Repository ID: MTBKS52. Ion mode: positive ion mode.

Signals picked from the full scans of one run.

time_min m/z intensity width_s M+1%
16.84 535.498 4.5e1 12 -
16.84 504.446 2.6e1 3 -
16.84 731.686 2.3e1 4 -
16.84 743.724 2.2e1 4 -
16.84 502.437 1.8e1 5 -
16.85 536.163 6.6e1 6 -
16.85 678.671 6.0e1 6 -
16.85 651.647 5.9e1 11 -
16.85 700.660 4.8e1 5 -
16.85 528.552 3.4e1 5 -
16.85 699.639 2.7e1 7 -
16.85 740.687 2.0e1 4 -
16.85 136.023 1.8e1 3 -
16.86 687.654 3.7e1 6 -
16.86 525.502 3.4e1 2 -
16.86 102.086 2.6e1 3 -
16.87 658.625 7.2e1 3 -
16.87 676.658 6.9e1 13 62
16.87 633.611 6.7e1 9 -
16.87 539.533 5.5e1 11 -
16.87 640.584 5.3e1 5 -
16.87 537.166 4.3e1 5 -
16.87 657.609 4.0e1 5 -
16.87 541.119 3.7e1 4 -
16.87 533.474 3.4e1 5 -
16.87 487.373 3.1e1 3 -
16.87 746.743 2.8e1 9 -
16.87 507.472 2.6e1 3 -
16.87 486.494 1.6e1 4 -
16.88 652.665 6.5e1 7 -
16.88 589.543 5.6e1 9 -
16.88 508.481 5.5e1 13 -
16.88 631.579 5.4e1 5 -
16.88 689.663 3.8e1 7 -
16.88 523.490 3.2e1 7 -
16.88 538.157 2.6e1 4 -
16.89 534.495 6.4e1 10 -
16.89 637.637 5.6e1 7 -
16.89 569.585 4.8e1 5 -
16.89 556.575 4.2e1 4 -
16.89 601.524 4.2e1 6 -
16.89 634.877 3.5e1 4 -
16.89 714.692 3.4e1 17 64
16.89 542.123 2.7e1 5 -
16.89 197.976 1.7e1 8 -
16.90 144.981 7.1e1 4 -
16.90 643.594 5.9e1 5 -
16.90 692.692 5.1e1 5 -
16.90 520.486 4.9e1 5 -
16.90 401.936 3.0e1 6 -
16.90 739.686 1.7e1 5 -
16.90 591.550 6.1e1 5 -
16.90 498.496 4.2e1 7 -
16.90 496.487 3.9e1 3 -
16.90 484.478 3.1e1 9 -
16.90 480.453 2.8e1 7 -
16.90 673.891 2.2e1 6 -
16.91 656.601 6.4e1 5 -
16.91 512.513 5.6e1 6 -
16.91 541.554 3.0e1 3 -
16.91 468.460 2.2e1 4 -
16.92 549.512 5.3e1 8 -
16.92 566.880 5.0e1 8 -
16.92 641.570 3.6e1 5 -
16.92 505.443 2.3e1 6 -
16.93 635.630 6.1e1 8 -
16.93 575.522 5.2e1 7 -
16.93 613.545 4.0e1 4 -
16.93 696.649 4.0e1 3 66
16.93 667.602 3.6e1 6 -
16.93 146.983 3.0e1 5 -
16.93 724.684 2.9e1 4 -
16.93 355.283 2.6e1 7 -
16.93 742.733 2.3e1 4 -
16.93 483.463 2.2e1 4 -
16.93 766.725 2.0e1 5 -
16.93 438.399 1.3e1 5 -
16.94 615.549 5.5e1 9 -
16.94 629.561 4.6e1 6 -
16.94 687.633 3.6e1 6 -
16.94 653.584 3.5e1 5 -
16.94 556.584 3.3e1 3 -
16.94 729.670 2.3e1 4 -
16.94 136.021 1.9e1 6 -
16.95 631.592 6.0e1 4 -
16.95 561.509 5.4e1 13 -
16.95 643.579 4.9e1 7 -
16.95 655.597 4.3e1 6 -
16.95 712.662 4.1e1 3 -
16.95 506.474 3.2e1 4 -
16.95 567.566 6.7e1 4 -
16.95 666.670 6.2e1 13 -
16.95 661.644 5.4e1 5 -
16.95 559.481 4.3e1 6 -
16.95 655.585 3.9e1 4 -
16.95 391.290 3.7e1 7 -
16.95 484.485 2.8e1 5 -
16.95 748.715 2.8e1 3 -
16.95 870.770 2.2e1 7 -
16.95 111.015 1.4e1 5 -
16.96 579.555 7.2e1 6 -
16.96 702.672 5.6e1 6 -
16.96 498.895 4.8e1 2 -
16.96 611.625 3.9e1 3 -
16.96 669.608 3.2e1 5 -
16.96 717.686 3.2e1 8 -
16.96 511.507 2.8e1 6 -
16.96 802.792 2.6e1 6 -
16.96 401.935 2.3e1 3 -
16.96 149.932 1.8e1 18 -
16.97 584.594 4.4e1 6 -
16.97 637.647 4.4e1 4 -
16.97 657.598 4.0e1 4 -
16.97 756.744 3.3e1 5 -
16.97 720.721 3.3e1 4 -
16.97 584.501 2.7e1 5 -
16.97 478.434 2.5e1 6 -
16.99 649.636 5.5e1 3 -
16.99 542.561 3.0e1 5 -
17.00 482.473 2.9e1 3 -
17.01 102.129 1.1e1 4 -
17.01 628.572 7.2e1 3 -
17.01 716.701 4.8e1 12 -
17.01 695.633 3.7e1 5 -
17.01 626.538 3.6e1 6 -
17.02 612.592 7.0e1 5 -
17.02 697.639 5.8e1 5 -
17.02 698.656 5.6e1 6 -
17.02 663.470 2.8e1 10 -
17.02 763.757 1.4e1 4 -
17.03 614.555 7.0e1 6 -
17.03 570.588 6.5e1 9 -
17.03 539.533 5.3e1 6 -
17.03 718.718 5.2e1 4 -
17.03 544.486 3.8e1 3 -
17.03 619.456 2.4e1 5 -
17.03 438.399 1.6e1 4 -
17.04 700.661 6.4e1 6 -
17.04 561.505 5.3e1 5 -
17.04 521.474 3.8e1 3 -
17.04 756.721 2.9e1 3 -
17.04 605.898 2.6e1 6 -
17.04 450.387 2.3e1 5 -
17.04 555.453 2.3e1 3 -
17.04 723.653 1.9e1 9 -
17.05 520.478 7.1e1 13 -
17.05 546.500 6.7e1 16 -
17.05 572.514 5.8e1 6 -
17.05 655.578 5.7e1 5 -
17.05 684.623 5.1e1 4 -
17.05 685.641 4.7e1 9 -
17.05 599.545 3.9e1 4 -
17.05 103.956 3.2e1 6 -
17.05 711.652 3.0e1 3 -
17.05 713.664 2.8e1 8 -
17.05 147.934 2.5e1 9 -
17.06 714.674 5.6e1 5 -
17.06 770.834 5.2e1 6 -
17.06 625.644 4.9e1 7 -
17.06 708.731 4.8e1 7 -
17.06 669.591 4.4e1 5 -
17.06 494.470 4.2e1 4 -
17.06 509.478 3.6e1 6 -
17.06 341.266 3.3e1 4 -
17.06 495.459 2.9e1 4 -
17.06 752.714 2.6e1 5 -
17.06 598.821 1.4e1 4 -
17.06 710.662 5.1e1 5 -
17.06 555.562 5.0e1 8 -
17.06 746.741 4.7e1 9 -
17.06 452.416 2.7e1 10 -
17.07 702.686 7.0e1 7 -
17.07 558.500 5.4e1 4 -
17.07 504.458 3.4e1 4 -
17.07 653.565 3.3e1 5 -
17.08 670.616 6.9e1 10 -
17.08 551.532 6.6e1 15 -
17.08 498.498 6.5e1 9 33
17.08 573.505 5.9e1 7 -
17.08 687.638 5.6e1 9 -
17.08 537.908 3.5e1 5 -
17.08 906.822 3.3e1 7 -
17.08 673.899 3.0e1 5 -
17.08 758.780 2.8e1 6 -
17.08 653.548 2.5e1 4 -
17.08 186.145 2.1e1 10 -
17.08 835.750 1.9e1 8 -
17.08 294.942 1.5e1 4 -
17.09 629.569 7.0e1 23 -
17.09 627.560 5.6e1 6 -
17.09 720.740 4.5e1 3 62
17.09 407.334 2.3e1 6 -
17.10 680.693 6.6e1 9 -
17.10 575.523 6.4e1 4 -
17.10 706.713 6.2e1 8 -
17.10 611.620 5.9e1 9 -
17.10 665.666 5.5e1 5 -
17.10 702.865 4.9e1 5 -
17.10 544.483 4.8e1 5 -
17.10 570.483 4.6e1 8 -
